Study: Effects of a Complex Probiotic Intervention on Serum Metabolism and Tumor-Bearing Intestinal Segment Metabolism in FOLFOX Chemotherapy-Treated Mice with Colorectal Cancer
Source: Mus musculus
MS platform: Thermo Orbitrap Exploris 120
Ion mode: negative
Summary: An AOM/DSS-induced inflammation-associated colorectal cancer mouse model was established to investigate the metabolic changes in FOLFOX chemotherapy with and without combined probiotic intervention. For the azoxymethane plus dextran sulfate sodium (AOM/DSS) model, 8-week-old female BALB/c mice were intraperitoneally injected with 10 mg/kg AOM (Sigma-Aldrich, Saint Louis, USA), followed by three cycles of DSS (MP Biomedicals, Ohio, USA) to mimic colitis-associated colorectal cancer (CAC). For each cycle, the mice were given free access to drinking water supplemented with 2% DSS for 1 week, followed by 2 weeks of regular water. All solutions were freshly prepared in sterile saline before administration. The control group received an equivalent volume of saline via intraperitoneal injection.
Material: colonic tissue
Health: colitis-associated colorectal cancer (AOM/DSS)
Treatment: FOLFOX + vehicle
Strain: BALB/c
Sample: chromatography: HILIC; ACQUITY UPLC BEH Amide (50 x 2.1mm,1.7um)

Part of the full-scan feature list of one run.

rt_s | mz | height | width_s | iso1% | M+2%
87 | 188.035 | 3.7e5 | 6 | - | -
87 | 395.781 | 1.0e5 | 20 | - | -
87 | 309.206 | 8.3e4 | 3 | - | -
87 | 118.014 | 7.7e4 | 9 | - | -
88 | 144.045 | 1.3e5 | 11 | - | -
88 | 368.762 | 8.0e4 | 7 | - | -
88 | 118.926 | 7.9e4 | 13 | - | -
88 | 160.935 | 1.7e5 | 26 | - | -
88 | 210.043 | 1.3e5 | 3 | - | -
88 | 381.804 | 1.1e5 | 22 | - | -
88 | 201.905 | 1.0e5 | 24 | - | -
89 | 164.021 | 1.0e6 | 4 | - | -
89 | 193.013 | 9.1e5 | 3 | - | -
89 | 259.042 | 8.9e5 | 4 | - | -
89 | 220.031 | 7.7e5 | 5 | - | -
89 | 114.030 | 6.8e5 | 5 | - | -
89 | 214.995 | 6.3e5 | 5 | - | -
89 | 337.061 | 6.2e5 | 3 | - | -
89 | 97.004 | 5.3e5 | 5 | - | -
89 | 353.035 | 4.9e5 | 3 | - | -
89 | 385.016 | 3.5e5 | 7 | - | -
89 | 230.968 | 3.3e5 | 4 | - | -
89 | 315.056 | 3.3e5 | 4 | - | -
89 | 195.010 | 3.1e5 | 3 | - | -
89 | 400.989 | 2.3e5 | 7 | - | -
89 | 158.033 | 2.2e5 | 4 | - | -
89 | 216.992 | 2.1e5 | 5 | - | -
89 | 331.030 | 1.8e5 | 5 | - | -
89 | 140.010 | 1.8e5 | 5 | - | -
89 | 416.210 | 1.6e5 | 4 | - | -
89 | 296.998 | 1.5e5 | 3 | - | -
89 | 302.043 | 1.4e5 | 5 | - | -
89 | 315.946 | 1.4e5 | 6 | - | -
89 | 281.024 | 1.3e5 | 3 | - | -
89 | 290.924 | 1.1e5 | 3 | - | -
89 | 232.966 | 1.1e5 | 4 | - | -
89 | 337.016 | 9.5e4 | 5 | - | -
89 | 382.040 | 9.4e4 | 4 | - | -
89 | 359.993 | 9.0e4 | 4 | - | -
89 | 336.814 | 8.7e4 | 13 | - | -
89 | 375.968 | 8.1e4 | 3 | - | -
90 | 129.055 | 9.3e5 | 27 | - | -
90 | 239.039 | 7.2e5 | 4 | - | -
90 | 242.013 | 6.7e5 | 5 | - | -
90 | 237.054 | 4.5e5 | 4 | - | -
90 | 257.987 | 3.7e5 | 5 | - | -
90 | 311.167 | 2.4e5 | 38 | - | -
90 | 165.019 | 2.0e5 | 15 | - | -
90 | 192.066 | 1.5e5 | 4 | - | -
90 | 278.050 | 1.3e5 | 5 | - | -
90 | 288.928 | 1.3e5 | 4 | - | -
90 | 299.972 | 1.2e5 | 3 | - | -
90 | 486.378 | 1.2e5 | 4 | - | -
90 | 315.025 | 1.1e5 | 3 | - | -
90 | 331.920 | 1.0e5 | 4 | - | -
90 | 255.011 | 9.3e4 | 3 | - | -
90 | 321.041 | 8.7e4 | 3 | - | -
90 | 305.875 | 8.6e4 | 20 | - | -
90 | 552.349 | 8.6e4 | 3 | - | -
90 | 191.013 | 6.7e4 | 5 | - | -
90 | 181.050 | 2.9e5 | 6 | - | -
90 | 397.258 | 1.2e5 | 5 | - | -
91 | 161.913 | 1.6e5 | 45 | - | -
91 | 371.243 | 1.4e5 | 5 | - | -
91 | 434.238 | 6.7e4 | 3 | - | -
91 | 329.248 | 6.7e4 | 11 | - | -
92 | 408.823 | 7.7e4 | 17 | - | -
92 | 243.170 | 3.4e5 | 6 | - | -
92 | 615.234 | 2.1e5 | 5 | - | -
92 | 208.028 | 1.9e5 | 36 | - | -
92 | 263.139 | 1.1e5 | 4 | - | -
92 | 363.833 | 1.0e5 | 20 | - | -
92 | 247.917 | 8.6e4 | 22 | - | -
92 | 181.952 | 7.6e4 | 13 | - | -
93 | 599.260 | 3.0e5 | 5 | 33 | -
93 | 572.241 | 1.8e5 | 4 | - | -
93 | 596.286 | 1.8e5 | 5 | - | -
93 | 588.215 | 1.3e5 | 4 | - | -
93 | 437.170 | 1.2e5 | 4 | - | -
93 | 155.983 | 1.1e5 | 15 | - | -
93 | 612.259 | 1.1e5 | 3 | - | -
93 | 305.054 | 1.1e5 | 6 | - | -
93 | 201.996 | 1.0e5 | 24 | - | -
93 | 374.174 | 9.1e4 | 3 | - | -
93 | 276.072 | 8.5e4 | 19 | - | -
93 | 574.238 | 7.3e4 | 3 | - | -
93 | 157.123 | 6.8e4 | 9 | - | -
93 | 130.022 | 6.7e4 | 3 | - | -
94 | 332.072 | 1.9e5 | 4 | - | -
94 | 261.127 | 1.4e5 | 6 | - | -
94 | 95.976 | 1.3e5 | 37 | - | -
94 | 238.912 | 6.8e4 | 13 | - | -
94 | 224.961 | 5.5e5 | 5 | - | -
94 | 240.935 | 2.4e5 | 3 | - | -
94 | 141.980 | 2.1e5 | 4 | - | -
94 | 148.970 | 9.7e4 | 26 | - | -
94 | 197.942 | 8.9e4 | 3 | - | -
95 | 392.210 | 2.2e5 | 5 | - | -
95 | 334.086 | 1.7e5 | 4 | - | -
95 | 458.347 | 1.7e5 | 3 | - | -
95 | 524.317 | 1.6e5 | 3 | - | -
95 | 546.299 | 8.4e4 | 3 | - | -
95 | 178.050 | 7.4e4 | 3 | - | -
96 | 182.075 | 2.8e5 | 3 | - | -
96 | 407.279 | 1.9e5 | 5 | - | -
96 | 245.012 | 1.6e5 | 5 | - | -
96 | 184.097 | 1.1e5 | 7 | - | -
96 | 143.071 | 1.1e5 | 4 | - | -
96 | 248.079 | 1.0e5 | 22 | - | -
96 | 331.042 | 9.0e4 | 3 | - | -
96 | 188.092 | 7.0e5 | 4 | - | -
96 | 268.059 | 4.4e5 | 4 | - | -
96 | 223.075 | 4.4e5 | 5 | - | -
96 | 265.084 | 3.5e5 | 4 | - | -
96 | 871.690 | 3.0e5 | 4 | 47 | -
96 | 241.040 | 2.7e5 | 4 | - | -
96 | 467.300 | 2.7e5 | 5 | - | -
96 | 874.662 | 2.4e5 | 4 | 42 | -
96 | 284.033 | 1.9e5 | 4 | - | -
96 | 113.024 | 1.7e5 | 40 | - | -
96 | 847.639 | 1.4e5 | 5 | 57 | -
96 | 281.059 | 1.2e5 | 3 | - | -
96 | 375.108 | 1.1e5 | 3 | - | -
96 | 257.014 | 1.1e5 | 4 | - | -
96 | 205.064 | 1.0e5 | 3 | - | -
96 | 243.037 | 1.0e5 | 3 | - | -
96 | 295.608 | 7.7e4 | 3 | - | -
96 | 74.962 | 7.1e4 | 10 | - | -
97 | 869.673 | 4.8e5 | 4 | 54 | -
97 | 872.649 | 2.9e5 | 4 | 62 | -
97 | 176.038 | 1.9e5 | 4 | - | -
97 | 845.627 | 1.6e5 | 5 | - | -
97 | 846.632 | 1.6e5 | 4 | - | -
97 | 270.046 | 1.5e5 | 9 | - | -
97 | 243.027 | 1.3e5 | 7 | - | -
97 | 867.657 | 1.0e5 | 3 | - | -
97 | 202.054 | 9.4e4 | 5 | - | -
97 | 214.069 | 6.8e4 | 7 | - | -
98 | 763.595 | 3.9e5 | 4 | 47 | -
98 | 310.115 | 1.4e5 | 3 | - | -
98 | 136.026 | 7.5e4 | 13 | - | -
99 | 354.039 | 5.0e5 | 13 | 15 | -
99 | 159.029 | 4.3e5 | 38 | - | -
99 | 172.097 | 3.4e5 | 5 | - | -
99 | 147.029 | 2.9e5 | 42 | - | -
99 | 333.111 | 2.9e5 | 4 | - | -
99 | 396.107 | 1.9e5 | 4 | - | -
99 | 844.614 | 1.5e5 | 4 | - | -
99 | 841.642 | 1.2e5 | 3 | - | -
99 | 324.122 | 8.8e4 | 3 | - | -
99 | 207.050 | 8.7e4 | 17 | - | -
99 | 199.022 | 8.3e4 | 13 | - | -
99 | 518.822 | 7.7e4 | 5 | - | -
99 | 198.975 | 7.0e4 | 11 | - | -
99 | 217.878 | 6.8e4 | 6 | - | -
99 | 213.066 | 4.5e5 | 12 | - | -
99 | 247.054 | 2.4e5 | 11 | - | -
99 | 223.019 | 2.0e5 | 31 | - | -
99 | 273.006 | 1.9e5 | 5 | - | -
99 | 294.049 | 1.8e5 | 12 | - | -
99 | 183.001 | 1.5e5 | 17 | - | -
99 | 390.852 | 1.2e5 | 18 | - | -
99 | 147.011 | 1.1e5 | 32 | - | -
99 | 534.796 | 8.1e4 | 10 | - | -
99 | 491.804 | 7.1e4 | 12 | - | -
99 | 291.043 | 7.0e4 | 7 | - | -
99 | 141.009 | 6.9e4 | 16 | - | -
100 | 225.926 | 5.9e5 | 21 | - | -
100 | 117.055 | 5.4e5 | 4 | - | -
100 | 206.974 | 4.1e5 | 13 | - | -
100 | 243.898 | 2.8e5 | 15 | - | -
100 | 199.037 | 2.4e5 | 4 | - | -
100 | 192.958 | 2.2e5 | 32 | - | -
100 | 815.626 | 2.1e5 | 3 | - | -
100 | 176.980 | 1.8e5 | 31 | - | -
100 | 818.592 | 1.8e5 | 23 | 54 | -
100 | 433.845 | 1.7e5 | 13 | - | -
100 | 406.826 | 1.7e5 | 19 | - | -
100 | 208.061 | 1.6e5 | 4 | - | -
100 | 227.201 | 1.6e5 | 52 | - | -
100 | 449.819 | 1.1e5 | 18 | - | -
100 | 239.059 | 1.0e5 | 3 | - | -
100 | 422.800 | 1.0e5 | 20 | - | -
100 | 332.894 | 1.0e5 | 19 | - | -
100 | 348.868 | 8.4e4 | 18 | - | -
100 | 143.020 | 8.1e4 | 21 | - | -
100 | 145.086 | 7.4e4 | 3 | - | -
100 | 83.013 | 7.0e4 | 14 | - | -
100 | 143.046 | 6.8e4 | 9 | - | -
101 | 172.957 | 5.0e5 | 24 | - | -
101 | 236.991 | 4.5e5 | 24 | 19 | 19
101 | 231.943 | 2.2e5 | 21 | - | -
101 | 174.992 | 1.8e5 | 24 | - | -
101 | 417.871 | 1.4e5 | 13 | - | -
101 | 179.955 | 1.3e5 | 23 | - | -
101 | 183.027 | 1.0e5 | 15 | - | -
101 | 283.190 | 9.3e4 | 3 | - | -
101 | 122.024 | 8.9e4 | 3 | - | -
101 | 181.009 | 8.0e4 | 10 | - | -
101 | 232.979 | 7.6e4 | 8 | - | -
101 | 238.019 | 7.3e4 | 16 | - | -
101 | 143.991 | 6.4e5 | 29 | - | -
101 | 219.977 | 5.0e5 | 25 | - | -
101 | 296.099 | 4.2e5 | 5 | - | -
101 | 99.006 | 4.2e5 | 27 | - | -
101 | 321.067 | 3.3e5 | 12 | - | -
101 | 222.951 | 3.0e5 | 11 | - | -
101 | 180.027 | 2.6e5 | 20 | - | -
101 | 371.243 | 2.5e5 | 4 | - | -
101 | 159.965 | 1.9e5 | 29 | - | -
101 | 258.072 | 1.9e5 | 13 | - | -
101 | 285.206 | 1.7e5 | 5 | - | -
101 | 195.932 | 1.7e5 | 22 | - | -
101 | 359.094 | 1.6e5 | 4 | - | -
101 | 245.894 | 1.3e5 | 18 | - | -
101 | 338.014 | 1.0e5 | 3 | - | -
101 | 236.970 | 7.6e4 | 12 | - | -
101 | 434.238 | 7.2e4 | 3 | - | -
102 | 789.611 | 9.2e5 | 4 | 48 | -
102 | 790.570 | 6.4e5 | 4 | 50 | -
102 | 792.584 | 6.4e5 | 3 | 47 | -
102 | 275.031 | 5.5e5 | 4 | - | -
102 | 202.025 | 4.5e5 | 27 | - | -
102 | 272.056 | 3.1e5 | 3 | - | -
102 | 253.049 | 3.1e5 | 3 | - | -
102 | 291.005 | 2.3e5 | 3 | - | -
102 | 248.012 | 2.3e5 | 3 | - | -
102 | 283.027 | 1.9e5 | 21 | - | -
102 | 382.080 | 1.5e5 | 3 | - | -
102 | 288.030 | 1.1e5 | 3 | - | -
102 | 151.040 | 1.0e5 | 3 | - | -
102 | 234.061 | 9.9e4 | 19 | - | -
102 | 185.037 | 9.1e4 | 26 | - | -
102 | 251.088 | 8.4e4 | 12 | - | -
102 | 117.954 | 7.1e4 | 6 | - | -
103 | 233.102 | 8.5e5 | 4 | - | -
103 | 84.620 | 3.9e5 | 2 | - | -
103 | 142.020 | 3.9e5 | 36 | - | -
103 | 240.035 | 3.6e5 | 75 | - | -
103 | 775.594 | 2.2e5 | 3 | - | -
103 | 142.050 | 1.8e5 | 5 | - | -
103 | 102.027 | 1.5e5 | 23 | - | -
103 | 405.263 | 1.3e5 | 4 | - | -
103 | 789.573 | 1.3e5 | 3 | - | -
103 | 111.031 | 1.3e5 | 43 | - | -
103 | 453.153 | 1.2e5 | 3 | - | -
103 | 263.096 | 1.2e5 | 12 | - | -
103 | 148.043 | 1.0e5 | 3 | - | -
103 | 115.040 | 1.0e6 | 29 | - | -
103 | 849.531 | 8.0e5 | 3 | 48 | -
103 | 865.505 | 6.6e5 | 3 | 35 | 16
103 | 822.511 | 3.6e5 | 3 | 61 | 48
103 | 84.951 | 3.5e5 | 4 | - | -
103 | 164.056 | 3.2e5 | 29 | - | -
103 | 838.485 | 3.0e5 | 3 | - | -
103 | 819.539 | 2.4e5 | 4 | - | -
103 | 950.481 | 2.0e5 | 3 | 44 | -
103 | 616.469 | 1.8e5 | 3 | - | -
103 | 161.035 | 1.5e5 | 47 | - | -
103 | 934.506 | 1.4e5 | 3 | - | -
103 | 903.590 | 1.3e5 | 3 | - | -
103 | 288.619 | 1.0e5 | 13 | - | -
103 | 289.065 | 8.7e4 | 4 | - | -
103 | 187.097 | 7.8e4 | 4 | - | -
103 | 249.025 | 7.0e4 | 15 | - | -
104 | 762.539 | 9.5e5 | 3 | - | -
104 | 843.583 | 8.9e5 | 4 | 46 | -
104 | 630.375 | 7.8e5 | 3 | 34 | -
104 | 859.555 | 6.0e5 | 3 | 46 | -
104 | 846.559 | 5.1e5 | 4 | 31 | -
104 | 845.558 | 4.0e5 | 3 | - | -
104 | 84.732 | 3.7e5 | 3 | - | -
104 | 800.589 | 3.7e5 | 3 | 60 | -
104 | 862.530 | 3.6e5 | 3 | 42 | -
104 | 633.350 | 3.4e5 | 3 | - | -
104 | 735.519 | 3.3e5 | 3 | 52 | -
104 | 518.359 | 2.6e5 | 3 | - | -
104 | 390.194 | 2.6e5 | 6 | - | -
104 | 112.015 | 2.0e5 | 43 | - | -
104 | 805.601 | 1.8e5 | 3 | - | -
104 | 179.037 | 1.7e5 | 36 | - | -
104 | 848.531 | 1.7e5 | 4 | - | -
104 | 835.512 | 1.6e5 | 3 | - | -
104 | 861.532 | 1.5e5 | 3 | - | -
104 | 72.009 | 1.3e5 | 39 | - | -
104 | 154.050 | 1.2e5 | 9 | - | -
104 | 820.497 | 1.1e5 | 3 | - | -
104 | 156.001 | 9.8e4 | 20 | - | -
104 | 118.014 | 6.8e4 | 10 | - | -
105 | 130.014 | 6.4e5 | 39 | - | -
105 | 747.563 | 6.4e5 | 3 | 50 | -
105 | 750.539 | 2.5e5 | 3 | - | -
105 | 266.041 | 2.2e5 | 9 | - | -
105 | 146.028 | 1.7e5 | 5 | - | -
105 | 252.072 | 1.7e5 | 31 | - | -
105 | 146.045 | 1.0e5 | 28 | - | -
105 | 124.040 | 8.4e4 | 25 | - | -
105 | 351.084 | 7.0e4 | 3 | - | -
105 | 262.092 | 1.0e6 | 15 | - | -
105 | 492.344 | 6.0e5 | 3 | - | -
105 | 628.323 | 3.0e5 | 3 | - | -
105 | 929.514 | 2.3e5 | 3 | 62 | -
105 | 80.965 | 1.6e5 | 5 | - | -
105 | 455.176 | 1.2e5 | 3 | - | -
105 | 135.045 | 9.8e4 | 28 | - | -
105 | 105.019 | 8.1e4 | 22 | - | -
105 | 295.227 | 7.4e4 | 10 | - | -
106 | 564.365 | 6.8e5 | 3 | 29 | -
106 | 199.087 | 6.5e5 | 4 | - | -
106 | 684.347 | 5.2e5 | 3 | 38 | -
106 | 690.296 | 4.7e5 | 3 | - | -
106 | 706.270 | 3.9e5 | 3 | - | -
106 | 154.947 | 3.7e5 | 23 | - | -
106 | 235.973 | 3.5e5 | 33 | - | -
106 | 700.321 | 3.5e5 | 3 | - | -
106 | 687.323 | 3.0e5 | 3 | - | -
106 | 567.340 | 2.9e5 | 3 | - | -
106 | 641.355 | 2.8e5 | 3 | - | -
106 | 733.548 | 2.7e5 | 3 | - | -
106 | 686.327 | 2.2e5 | 3 | - | -
106 | 703.296 | 2.0e5 | 3 | - | -
106 | 299.005 | 2.0e5 | 22 | - | -
106 | 359.067 | 1.9e5 | 3 | - | -
106 | 138.055 | 1.8e5 | 3 | - | -
106 | 245.085 | 1.8e5 | 14 | - | -
106 | 234.975 | 1.7e5 | 34 | - | -
106 | 122.024 | 9.3e4 | 5 | - | -
106 | 253.038 | 8.7e4 | 34 | - | -
106 | 325.062 | 8.3e4 | 7 | - | -
106 | 417.321 | 7.5e4 | 17 | - | -
107 | 490.329 | 7.7e5 | 3 | - | -
107 | 905.515 | 6.5e5 | 3 | 54 | -
107 | 585.350 | 5.1e5 | 3 | - | -
107 | 606.371 | 3.1e5 | 3 | - | -
107 | 203.999 | 3.0e5 | 23 | - | -
107 | 371.242 | 2.5e5 | 4 | - | -
107 | 617.270 | 1.9e5 | 9 | - | -
107 | 309.279 | 1.0e5 | 28 | - | -
107 | 173.035 | 1.0e5 | 34 | - | -
107 | 166.983 | 9.8e4 | 29 | - | -
107 | 582.338 | 1.0e6 | 3 | - | -
107 | 203.022 | 5.4e5 | 29 | - | -
107 | 662.362 | 4.8e5 | 3 | - | -
107 | 229.155 | 4.7e5 | 7 | - | -
107 | 678.335 | 3.2e5 | 3 | - | -
107 | 869.553 | 2.6e5 | 3 | - | -
107 | 388.087 | 1.6e5 | 3 | - | -
107 | 241.046 | 1.3e5 | 21 | - | -
107 | 98.028 | 1.2e5 | 22 | - | -
108 | 541.324 | 1.0e6 | 3 | 28 | -
108 | 526.294 | 9.2e5 | 5 | - | -
108 | 486.297 | 8.9e5 | 3 | 31 | -
108 | 549.290 | 7.3e5 | 3 | - | -
108 | 546.315 | 6.6e5 | 3 | - | -
108 | 88.004 | 5.8e5 | 32 | - | -
108 | 907.530 | 5.5e5 | 3 | 54 | -
108 | 565.265 | 5.2e5 | 3 | - | -
108 | 527.308 | 5.2e5 | 3 | - | -
108 | 562.289 | 4.6e5 | 3 | - | -
108 | 985.657 | 3.8e5 | 2 | - | -
108 | 540.327 | 2.4e5 | 5 | - | -
108 | 434.238 | 1.9e5 | 5 | - | -
108 | 418.088 | 1.1e5 | 12 | - | -
108 | 413.289 | 9.3e4 | 23 | - | -
108 | 114.936 | 8.0e4 | 7 | - | -
109 | 927.615 | 9.9e5 | 3 | - | -
109 | 485.090 | 8.1e5 | 8 | - | -
109 | 909.545 | 7.5e5 | 3 | 46 | -
109 | 983.642 | 7.3e5 | 3 | - | -
109 | 654.323 | 4.8e5 | 3 | - | -
109 | 484.280 | 4.2e5 | 3 | - | -
109 | 520.256 | 3.9e5 | 3 | - | -
109 | 725.397 | 3.3e5 | 3 | - | -
109 | 967.547 | 2.9e5 | 3 | - | -
109 | 620.285 | 2.7e5 | 3 | - | -
109 | 95.025 | 2.7e5 | 46 | - | -
109 | 536.230 | 2.3e5 | 3 | - | -
109 | 625.228 | 2.2e5 | 3 | - | -
109 | 148.040 | 2.0e5 | 27 | - | -
109 | 119.016 | 1.8e5 | 39 | - | -
109 | 272.033 | 1.7e5 | 10 | - | -
109 | 648.226 | 1.7e5 | 3 | - | -
109 | 626.300 | 1.7e5 | 4 | - | -
109 | 219.175 | 1.6e5 | 52 | - | -
109 | 548.085 | 1.5e5 | 4 | - | -
109 | 388.178 | 1.3e5 | 3 | - | -
109 | 587.272 | 1.2e5 | 3 | - | -
109 | 221.154 | 1.2e5 | 37 | - | -
109 | 112.985 | 9.3e5 | 58 | - | -
109 | 981.628 | 8.7e5 | 3 | - | -
109 | 293.175 | 8.5e5 | 48 | 19 | -
109 | 580.323 | 8.5e5 | 3 | - | -
109 | 210.016 | 5.8e5 | 7 | - | -
109 | 226.082 | 5.3e5 | 4 | - | -
109 | 109.040 | 4.9e5 | 26 | - | -
109 | 179.032 | 4.6e5 | 18 | - | -
109 | 660.347 | 4.0e5 | 3 | - | -
109 | 98.395 | 3.6e5 | 3 | - | -
109 | 585.254 | 3.2e5 | 3 | - | -
109 | 121.029 | 2.9e5 | 51 | - | -
